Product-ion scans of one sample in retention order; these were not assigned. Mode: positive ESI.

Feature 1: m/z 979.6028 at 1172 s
mz = 979.6117, 365.1492, 364.1419, 366.1569, 278.2102, 396.1562, 276.1946, 262.2149, 293.2196, 977.6152, 394.1411, 350.1396, 679.3849, 284.0932, 260.1986, 397.1628, 206.1519, 264.0682
int = 1.000, 0.146, 0.146, 0.117, 0.107, 0.089, 0.082, 0.082, 0.076, 0.074, 0.060, 0.052, 0.051, 0.049, 0.043, 0.042, 0.041, 0.040

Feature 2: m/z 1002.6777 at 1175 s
mz = 656.3924, 657.3947, 1002.6852, 596.3965, 597.3998, 311.1532, 566.3991, 658.3968, 483.3255, 626.3950, 540.3334, 240.2323, 324.1514, 441.2556, 295.1632, 357.1497, 327.1737
int = 1.000, 0.355, 0.333, 0.252, 0.117, 0.068, 0.063, 0.063, 0.059, 0.055, 0.052, 0.052, 0.048, 0.048, 0.046, 0.046, 0.045

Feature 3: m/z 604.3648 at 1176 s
mz = 244.2150, 272.2460, 157.1459, 227.2118, 245.2168, 185.1774, 86.0602, 504.2241, 274.2118, 158.1523, 273.2479, 73.0526, 189.1368, 142.1220
int = 1.000, 0.337, 0.333, 0.168, 0.143, 0.143, 0.122, 0.094, 0.066, 0.064, 0.057, 0.052, 0.050, 0.050

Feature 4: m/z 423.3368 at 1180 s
mz = 213.1062, 196.1033, 423.3408, 376.2596, 197.1089, 195.0956, 214.1089, 181.0807, 377.2620, 168.0724, 421.3183, 292.2030
int = 1.000, 0.889, 0.718, 0.277, 0.249, 0.225, 0.096, 0.094, 0.092, 0.074, 0.064, 0.055

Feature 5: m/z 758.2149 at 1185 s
mz = 758.2222, 281.0512, 299.0619, 147.0652, 221.0846, 149.0446, 73.0465, 341.0180, 359.0300, 225.0430, 207.0332, 355.0708, 239.0953, 503.1073, 282.0524, 415.0390, 300.0620, 326.9646
int = 1.000, 0.818, 0.648, 0.607, 0.570, 0.540, 0.515, 0.447, 0.358, 0.312, 0.257, 0.257, 0.256, 0.247, 0.213, 0.201, 0.171, 0.167

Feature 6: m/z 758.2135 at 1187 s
mz = 758.2211, 281.0514, 299.0623, 147.0650, 221.0844, 149.0442, 73.0464, 341.0180, 359.0298, 355.0704, 239.0945, 225.0431, 207.0327, 503.1081, 282.0520, 415.0377, 429.0890, 300.0618
int = 1.000, 0.665, 0.615, 0.503, 0.466, 0.439, 0.401, 0.380, 0.295, 0.280, 0.253, 0.238, 0.208, 0.201, 0.162, 0.151, 0.148, 0.147

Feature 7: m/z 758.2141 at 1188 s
mz = 758.2225, 281.0514, 299.0618, 147.0653, 149.0443, 73.0464, 221.0840, 341.0182, 359.0286, 355.0707, 225.0428, 239.0946, 207.0316, 503.1077, 282.0514, 415.0381, 300.0621, 326.9665
int = 1.000, 0.831, 0.652, 0.589, 0.495, 0.485, 0.453, 0.392, 0.316, 0.275, 0.267, 0.264, 0.233, 0.207, 0.203, 0.178, 0.159, 0.153

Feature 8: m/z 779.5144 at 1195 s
mz = 779.5221, 779.1498
int = 1.000, 0.074

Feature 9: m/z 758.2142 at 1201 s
mz = 758.2231, 281.0506, 299.0634, 147.0656, 149.0446, 221.0845, 73.0466, 359.0284, 341.0186, 225.0431, 355.0690, 207.0314, 239.0946, 503.1077, 282.0528, 415.0377, 326.9673, 429.0891
int = 1.000, 0.770, 0.695, 0.573, 0.508, 0.490, 0.432, 0.427, 0.409, 0.273, 0.259, 0.243, 0.239, 0.236, 0.172, 0.146, 0.132, 0.128

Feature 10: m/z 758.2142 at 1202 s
mz = 758.2217, 299.0624, 281.0514, 147.0654, 149.0448, 73.0463, 359.0301, 221.0841, 341.0204, 239.0951, 225.0430, 355.0695, 207.0319, 503.1073, 415.0374, 300.0634, 282.0513, 167.0552
int = 1.000, 0.757, 0.693, 0.551, 0.547, 0.541, 0.413, 0.385, 0.329, 0.294, 0.270, 0.253, 0.247, 0.227, 0.189, 0.184, 0.170, 0.155

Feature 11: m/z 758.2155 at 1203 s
mz = 758.2215, 281.0512, 299.0618, 147.0656, 149.0444, 221.0848, 341.0181, 73.0464, 359.0292, 355.0706, 239.0953, 225.0436, 503.1069, 282.0511, 207.0326, 300.0644, 415.0382, 429.0900
int = 1.000, 0.701, 0.543, 0.514, 0.459, 0.418, 0.409, 0.377, 0.313, 0.266, 0.254, 0.235, 0.212, 0.205, 0.195, 0.148, 0.133, 0.129

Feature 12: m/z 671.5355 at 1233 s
mz = 671.5411, 373.2830, 374.2832
int = 1.000, 0.190, 0.053

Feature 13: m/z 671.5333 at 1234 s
mz = 671.5418, 373.2826, 374.2873
int = 1.000, 0.218, 0.044

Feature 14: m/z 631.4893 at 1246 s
mz = 586.4369, 474.3135, 587.4420, 418.2515, 475.3173, 530.3762, 531.3781, 419.2537, 362.1880, 588.4442
int = 1.000, 0.915, 0.357, 0.306, 0.250, 0.197, 0.109, 0.066, 0.058, 0.049

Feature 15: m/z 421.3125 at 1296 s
mz = 376.2591, 421.3172, 377.2617, 302.1869, 292.2024, 293.1885, 209.1289, 275.1747
int = 1.000, 0.246, 0.219, 0.215, 0.136, 0.105, 0.098, 0.048

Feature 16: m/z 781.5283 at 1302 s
mz = 781.5364, 425.2306, 477.2627, 545.3212, 272.1017, 763.5275, 764.5290, 357.1665, 257.0757, 218.0538, 85.1008, 219.0616
int = 1.000, 0.058, 0.056, 0.046, 0.041, 0.041, 0.038, 0.028, 0.027, 0.026, 0.023, 0.020

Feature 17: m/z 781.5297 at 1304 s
mz = 781.5374, 477.2635, 763.5263
int = 1.000, 0.167, 0.053

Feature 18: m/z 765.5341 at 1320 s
mz = 765.5417, 120.9648
int = 1.000, 0.051

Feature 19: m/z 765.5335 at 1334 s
mz = 765.5422, 164.0092, 120.9659
int = 1.000, 0.035, 0.032

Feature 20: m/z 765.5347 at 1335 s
mz = 765.5426, 164.0079, 120.9648
int = 1.000, 0.041, 0.028

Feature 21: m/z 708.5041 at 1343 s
mz = 495.2663, 708.5109, 551.3293, 663.4532, 496.2699, 439.2037, 664.4570, 552.3331, 115.0861, 607.3919, 440.2078, 608.3955, 497.2728, 383.1411, 665.4629, 116.0698, 70.0648, 378.3012
int = 1.000, 0.519, 0.452, 0.391, 0.296, 0.274, 0.187, 0.172, 0.146, 0.120, 0.062, 0.050, 0.046, 0.036, 0.032, 0.032, 0.031, 0.029

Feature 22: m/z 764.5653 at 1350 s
mz = 102.1271, 101.0705, 103.1303, 120.9661
int = 1.000, 0.406, 0.064, 0.055

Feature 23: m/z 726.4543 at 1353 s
mz = 685.4353, 686.4388, 687.4417, 197.0803
int = 1.000, 0.454, 0.106, 0.051

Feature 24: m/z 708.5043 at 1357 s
mz = 495.2666, 708.5123, 551.3290, 663.4545, 496.2700, 439.2035, 552.3326, 664.4571, 607.3918, 115.0863, 440.2072, 497.2736, 383.1413, 608.3958, 665.4608, 553.3344, 116.0700, 378.3015
int = 1.000, 0.477, 0.454, 0.380, 0.309, 0.267, 0.163, 0.161, 0.107, 0.096, 0.066, 0.046, 0.044, 0.043, 0.039, 0.025, 0.024, 0.021

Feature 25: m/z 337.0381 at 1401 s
mz = 131.0008, 151.0070, 244.9939, 263.0056, 149.0113, 169.0175, 112.9906, 167.0214, 82.9795
int = 1.000, 0.654, 0.454, 0.279, 0.250, 0.112, 0.048, 0.047, 0.044

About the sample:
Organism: Burkholderia
Acquired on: impact
Strain: Burkholderia cenocepacia K56-2
Genotype: wild type
Time: 48 h
Medium: LB
Extract: ethyl acetate
Data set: Burkholderia trimethoprim LB
